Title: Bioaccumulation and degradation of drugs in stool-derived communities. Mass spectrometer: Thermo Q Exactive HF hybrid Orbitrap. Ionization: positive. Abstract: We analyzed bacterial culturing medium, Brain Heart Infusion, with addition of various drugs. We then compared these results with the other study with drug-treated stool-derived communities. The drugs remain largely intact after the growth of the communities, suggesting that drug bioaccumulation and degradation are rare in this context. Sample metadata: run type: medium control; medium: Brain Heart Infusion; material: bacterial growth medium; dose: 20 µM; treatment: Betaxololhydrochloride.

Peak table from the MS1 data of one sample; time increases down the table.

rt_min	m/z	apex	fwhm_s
0.92	408.2552	9.9e5	2
0.92	238.1187	8.7e5	6
0.92	223.1805	6.1e5	9
0.92	362.1412	5.1e5	2
0.93	549.3646	1.7e6	4
0.93	77.3068	1.4e6	4
0.93	199.0867	5.8e5	9
0.93	568.3416	4.9e5	4
0.93	389.1001	4.5e5	2
0.93	329.0053	4.0e5	12
0.93	61.0402	3.7e6	4
0.93	77.3053	2.2e6	4
0.93	201.9910	1.3e6	5
0.93	238.1802	9.3e5	4
0.93	535.3494	6.2e5	3
0.94	103.1314	6.8e5	26
0.94	106.0501	3.9e5	6
0.95	309.7433	1.0e6	4
0.95	306.7116	9.8e5	4
0.95	309.3226	6.4e5	7
0.95	337.0963	5.9e5	5
0.95	144.0809	4.6e5	10
0.95	383.1017	4.0e5	6
0.95	204.0867	3.4e6	6
0.95	308.2490	2.2e6	4
0.95	139.1230	7.9e5	15
0.95	202.1074	7.1e5	4
0.95	192.0879	6.6e5	3
0.95	485.2762	4.2e5	5
0.95	322.2380	3.8e5	4
0.95	249.1448	3.3e5	6
0.96	197.1285	2.6e6	11
0.96	116.0708	2.5e6	9
0.96	226.0685	2.1e6	4
0.96	285.0165	9.5e5	3
0.96	283.1085	7.6e5	6
0.96	326.0439	6.5e5	5
0.96	270.0949	5.4e5	10
0.96	258.0740	5.2e5	4
0.96	309.1238	4.6e5	3
0.97	294.1181	2.7e6	4
0.97	182.0812	2.5e6	6
0.97	280.1056	1.9e6	10
0.97	315.0635	1.3e6	4
0.97	85.0400	1.0e6	5
0.97	223.1440	7.4e5	4
0.97	210.1142	6.2e5	6
0.97	310.2373	5.4e5	2
0.97	175.1229	5.3e5	4
0.97	280.0381	5.2e5	4
0.97	493.1476	5.1e5	2
0.97	162.0760	5.1e5	3
0.97	215.0697	5.0e5	5
0.97	200.1394	4.2e5	5
0.97	309.7536	4.1e5	3
0.97	164.0706	3.8e5	4
0.97	158.0812	3.7e5	6
0.97	314.2070	3.7e5	6
0.97	267.1342	3.4e5	6
0.97	243.1487	4.0e6	8
0.97	412.2638	3.6e6	6
0.97	204.1231	2.9e6	4
0.97	433.2422	2.0e6	10
0.97	456.3183	8.0e5	7
0.97	515.1796	7.8e5	4
0.97	163.0866	7.5e5	8
0.97	269.1494	7.1e5	6
0.97	306.0270	5.5e5	2
0.97	483.2425	4.6e5	3
0.97	112.0182	4.0e5	6
0.97	328.1864	3.7e5	6
0.98	449.2167	5.3e5	4
0.98	60.5378	4.8e5	9
0.98	226.1075	3.9e5	4
0.99	140.0706	1.9e6	16
0.99	190.1073	1.9e6	4
0.99	265.0006	1.2e6	3
0.99	505.2749	1.1e6	6
0.99	414.0960	1.0e6	4
0.99	224.1182	8.6e5	6
0.99	371.0534	6.7e5	4
0.99	483.2930	6.4e5	4
0.99	151.0424	6.4e5	4
0.99	146.0813	5.8e5	8
0.99	133.0319	5.8e5	3
0.99	250.9672	5.8e5	5
0.99	265.1175	5.7e5	9
0.99	373.2450	5.5e5	7
0.99	107.0607	4.9e5	5
1.00	398.0643	1.7e6	5
1.00	300.1920	9.6e5	7
1.00	205.0642	8.5e5	6
1.00	60.5368	6.7e5	9
1.00	455.1225	5.2e5	5
1.00	100.0396	4.6e5	4
1.00	470.1702	4.5e5	3
1.00	413.1120	6.9e5	4
1.00	249.1236	6.8e5	8
1.00	164.0741	3.9e5	4
1.01	255.0064	4.7e6	6
1.01	356.2183	3.2e6	6
1.01	129.1023	2.0e6	5
1.01	154.9903	1.8e6	23
1.01	257.1498	1.5e6	12
1.01	298.1162	1.3e6	6
1.01	287.2080	1.2e6	6
1.01	200.0918	9.4e5	7
1.01	157.0972	9.2e5	6
1.01	265.1910	9.1e5	8
1.01	231.9902	8.4e5	6
1.01	289.1755	6.0e5	14
1.01	233.0591	5.7e5	6
1.01	345.0383	5.3e5	4
1.01	274.1763	4.9e5	6
1.01	279.1340	4.0e5	6
1.01	262.1294	3.8e5	7
1.02	213.9797	3.4e6	6
1.02	169.0794	2.5e6	6
1.02	357.0379	2.2e6	5
1.02	352.1839	1.4e6	8
1.02	144.0656	6.9e5	4
1.02	174.0762	6.4e5	6
1.02	228.1233	5.5e5	5
1.02	257.0066	5.4e5	5
1.02	173.0922	4.9e5	5
1.02	144.1384	3.8e5	12
1.02	128.1069	3.8e5	3
1.02	277.1181	1.7e6	4
1.02	372.0646	4.3e5	2
1.02	115.1232	3.5e5	3
1.02	452.1232	3.3e5	2
1.03	449.2370	1.4e6	9
1.03	386.0649	1.0e6	4
1.03	259.1074	1.0e6	7
1.03	223.1077	5.3e5	6
1.03	299.1597	3.3e5	10
1.04	146.1176	2.2e6	3
1.04	428.2589	1.3e6	12
1.04	236.1006	1.0e6	4
1.04	228.0867	6.1e5	5
1.04	256.0096	4.7e5	5
1.04	279.1594	4.2e5	13
1.04	243.1129	4.1e5	14
1.04	283.1288	4.0e5	8
1.04	222.0797	3.3e5	10
1.04	215.1391	3.3e6	23
1.04	465.1067	6.7e5	3
1.04	291.9935	6.6e5	8
1.04	212.1282	5.1e5	12
1.04	205.0973	5.0e5	6
1.04	273.0168	4.7e5	8
1.04	188.0917	4.2e5	10
1.05	197.0923	2.4e6	10
1.05	309.7433	1.2e6	5
1.05	718.4752	1.2e6	4
1.05	139.0502	1.1e6	4
1.05	238.1803	7.5e5	3
1.05	441.2710	7.5e5	14
1.05	182.9901	3.3e5	4
1.06	308.1947	3.0e6	4
1.06	308.2552	2.7e6	4
1.06	245.1496	1.5e6	33
1.06	308.1829	1.3e6	4
1.06	308.3145	1.1e6	4
1.06	128.1071	1.0e6	3
1.06	352.2294	4.9e5	5
1.06	154.0499	3.9e5	7
1.06	390.2028	3.6e5	11
1.06	228.0998	3.4e5	6
1.06	309.2465	1.4e6	4
1.06	363.0751	1.0e6	5
1.06	309.2419	7.3e5	4
1.06	329.0050	4.3e5	9
1.06	320.0528	3.6e5	5
1.06	141.9834	3.4e5	20
1.07	308.1249	2.9e6	5
1.07	440.2142	1.2e6	6
1.07	249.0846	1.2e6	3
1.07	229.0642	7.3e5	7
1.07	268.0726	4.7e5	4
1.07	637.4168	3.4e5	3
1.08	453.1979	3.0e6	3
1.08	345.1655	9.0e5	8
1.08	491.3230	8.5e5	4
1.08	447.2966	8.2e5	4
1.08	734.4695	6.3e5	3
1.08	281.0223	6.2e5	4
1.08	309.3279	5.7e5	6
1.08	533.3336	5.2e5	4
1.08	217.1183	4.9e5	14
1.08	359.0366	4.8e5	4
1.08	290.2117	4.0e5	2
1.08	217.1336	4.0e5	6
1.08	489.1082	3.3e5	3
1.08	246.0908	4.5e6	7
1.08	163.1230	3.6e6	6
1.08	229.1333	3.2e6	13
1.08	552.3103	3.0e6	3
1.08	507.1178	1.6e6	3
1.08	541.1050	8.2e5	3
1.08	196.1528	7.3e5	9
1.08	218.1540	5.9e5	30
1.08	165.1023	4.9e5	27
1.08	251.1853	4.0e5	7
1.09	261.0905	2.5e6	5
1.09	138.0914	1.1e6	12
1.09	97.0400	3.4e5	32
1.10	519.3175	4.3e5	2
1.10	299.1752	3.8e5	5
1.10	173.1075	3.5e5	12
1.10	75.1003	3.5e5	16
1.10	186.1237	1.6e6	7
1.10	509.1337	6.0e5	3
1.11	438.1985	2.2e6	4
1.11	492.1178	7.2e5	5
1.11	460.1806	7.0e5	3
1.11	356.0364	6.8e5	5
1.11	214.1076	6.0e5	7
1.11	232.0830	5.9e5	7
1.11	526.1058	5.8e5	5
1.11	240.1344	4.6e5	7
1.11	279.0836	4.3e5	9
1.11	473.2609	4.2e5	14
1.12	229.1184	4.4e6	6
1.12	234.0850	3.6e6	6
1.12	198.1238	3.2e6	7
1.12	154.0863	1.3e6	12
1.12	179.1372	1.1e6	7
1.12	158.1289	6.0e5	6
1.12	258.1336	5.4e5	11
1.12	247.1111	2.9e6	10
1.12	116.1072	7.4e5	7
1.12	648.3271	3.5e5	10
1.13	176.0918	9.9e5	5
1.13	494.1336	6.1e5	8
1.13	250.0591	3.6e5	6
1.14	123.0918	3.9e6	2
1.14	153.0659	2.0e6	4
1.14	152.0707	1.4e6	7
1.14	193.0585	1.1e6	4
1.14	324.0641	1.0e6	6
1.14	105.0662	6.0e5	6
1.14	198.0874	4.7e5	6
1.14	365.0906	3.7e5	6
1.14	371.2289	3.3e5	16
1.14	158.0813	4.4e6	4
1.14	181.0795	7.9e5	9
1.14	84.0448	5.8e5	8
1.14	136.0428	5.2e5	6
1.14	98.0604	3.7e5	6
1.15	264.0747	4.1e5	6
1.15	72.0449	3.7e5	5
1.15	79.0349	3.6e5	3
1.16	100.0760	2.1e6	35
1.16	253.1183	9.0e5	11
1.16	128.1071	8.1e5	7
1.16	423.1989	7.5e5	5
1.16	248.1134	6.1e5	11
1.16	303.1485	5.1e5	5
1.16	190.0975	5.1e5	8
1.16	404.1543	4.7e5	4
1.16	245.1107	4.0e5	6
1.16	166.0976	2.8e6	39
1.16	248.1008	1.7e6	8
1.16	271.1765	7.7e5	4
1.16	251.1756	7.4e5	9
1.16	477.1183	7.0e5	5
1.17	196.0799	1.9e6	7
1.17	312.0278	1.2e6	6
1.17	307.0489	1.1e6	6
1.17	129.0660	9.7e5	6
1.17	233.1132	9.4e5	12
1.17	213.0872	8.0e5	5
1.17	117.0661	4.1e5	7
1.17	445.1808	3.8e5	5
1.18	267.0775	3.4e6	7
1.18	100.0396	1.6e6	6
1.18	283.0515	1.0e6	6
1.18	107.0706	9.4e5	64
1.18	487.2305	4.6e5	5
1.18	509.2120	4.9e5	5
1.20	298.1164	4.2e6	10
1.20	86.0968	3.4e6	3
1.20	215.1179	2.1e6	7
1.20	260.1057	1.4e6	8
1.20	156.1133	1.1e6	8
1.20	214.1338	9.2e5	7
1.20	250.1163	9.1e5	9
1.20	207.1242	6.9e5	36
1.20	61.2732	6.8e5	7
1.20	61.2742	4.5e5	7
1.20	289.1547	3.5e5	10
1.20	489.1840	3.5e5	5
1.20	138.1046	3.3e5	4
1.21	111.0920	4.6e6	7
1.21	293.1133	2.7e6	6
1.21	222.0874	6.5e5	8
1.21	177.1387	5.9e5	8
1.21	278.1409	5.0e5	9
1.21	281.1860	4.8e5	7
1.21	182.0925	4.7e5	6
1.21	328.9156	4.7e5	10
1.21	210.1238	3.7e5	12
1.23	156.0656	4.0e5	10
1.23	86.0604	2.3e6	2
1.23	211.1078	2.0e6	11
1.23	314.0902	9.0e5	9
1.23	239.1391	7.9e5	10
1.23	376.0592	6.1e5	6
1.23	206.0562	5.9e5	6
1.24	263.1239	1.5e6	10
1.24	139.1230	1.3e6	7
1.24	69.0328	4.6e5	8
1.24	278.1865	4.2e5	6
1.24	227.1391	3.8e5	15
1.25	301.1297	4.4e6	9
1.25	127.0391	1.6e6	7
1.25	321.1923	1.3e6	7
1.25	446.1958	1.2e6	14
1.25	239.1755	6.3e5	9
1.25	231.0799	5.8e5	9
1.25	573.2436	5.0e5	6
1.25	150.0584	4.8e5	15
1.25	235.1078	3.9e5	9
1.25	273.1921	3.8e5	7
1.25	333.2024	3.6e5	7
1.25	231.1340	1.7e6	8
1.25	69.0340	3.8e5	7
1.26	166.0864	3.6e6	11
1.26	120.0810	2.5e6	11
1.27	169.0584	2.1e6	5
1.27	311.0737	7.2e5	9
1.27	260.1122	4.8e5	5
1.28	242.0223	4.7e5	5
1.28	146.0813	4.1e5	11
1.29	323.1118	4.1e5	9
1.29	160.0970	3.6e5	7
1.29	195.1129	1.2e6	7
1.29	184.1161	7.4e5	13
1.29	259.1290	5.6e5	9
1.29	140.0530	4.2e5	5
1.29	202.1069	3.3e5	13
1.30	316.1868	1.4e6	18
1.30	132.0657	1.0e6	6
1.30	224.0918	7.0e5	8
1.30	144.0656	5.6e5	7
1.30	338.3419	5.3e5	31
1.30	227.0114	4.9e5	5
1.30	228.0849	4.1e5	12
1.30	108.0811	3.3e5	7
1.31	342.2026	4.8e6	12
1.31	241.1548	2.3e6	8
1.31	223.1442	1.8e6	8
1.31	168.0479	4.7e5	5
1.31	263.1054	4.5e5	10
1.31	344.0541	4.3e5	5
1.32	159.0917	5.5e5	6
1.32	364.1851	4.6e5	10
1.32	216.9059	3.5e5	6
1.32	218.9039	3.3e5	9
1.34	181.1336	1.7e6	15
1.34	86.0969	3.9e6	11
1.34	136.0619	9.9e5	9
1.34	180.0881	4.9e5	8
1.34	102.0553	3.8e5	17
1.34	223.1079	3.3e5	13
1.35	251.1028	7.9e5	8
1.36	125.1075	8.0e5	8
1.36	338.1690	4.8e5	10
1.36	253.1912	4.7e5	12
1.36	172.0969	6.4e5	18
1.36	286.1763	4.1e5	13
1.37	161.0922	2.8e6	6
1.38	81.0175	1.8e6	9
1.38	201.1024	1.7e6	8
1.38	201.1235	1.6e6	11
1.38	190.1075	1.5e6	16
1.38	115.0869	7.3e5	6
1.38	507.1177	5.9e5	4
1.38	252.1093	4.5e6	7
1.38	230.1024	1.8e6	30
1.38	322.0487	1.5e6	6
1.38	397.2449	1.0e6	7
1.38	169.1336	7.7e5	9
1.38	257.1134	6.1e5	7
1.38	273.1599	5.0e5	13
1.38	202.1803	4.9e5	17
1.38	143.0816	4.2e5	8
1.38	268.1451	3.9e5	7
1.38	453.2709	3.9e5	22
1.39	197.0922	1.2e6	6
1.39	249.0847	8.7e5	4
1.39	184.0970	7.3e5	9
1.40	263.1504	4.8e5	19
1.40	413.2397	1.8e6	11
1.40	316.1293	1.6e6	6
1.40	492.1181	8.5e5	6
1.40	250.0590	7.8e5	7
1.41	246.1126	1.2e6	10
1.41	193.1337	9.9e5	11
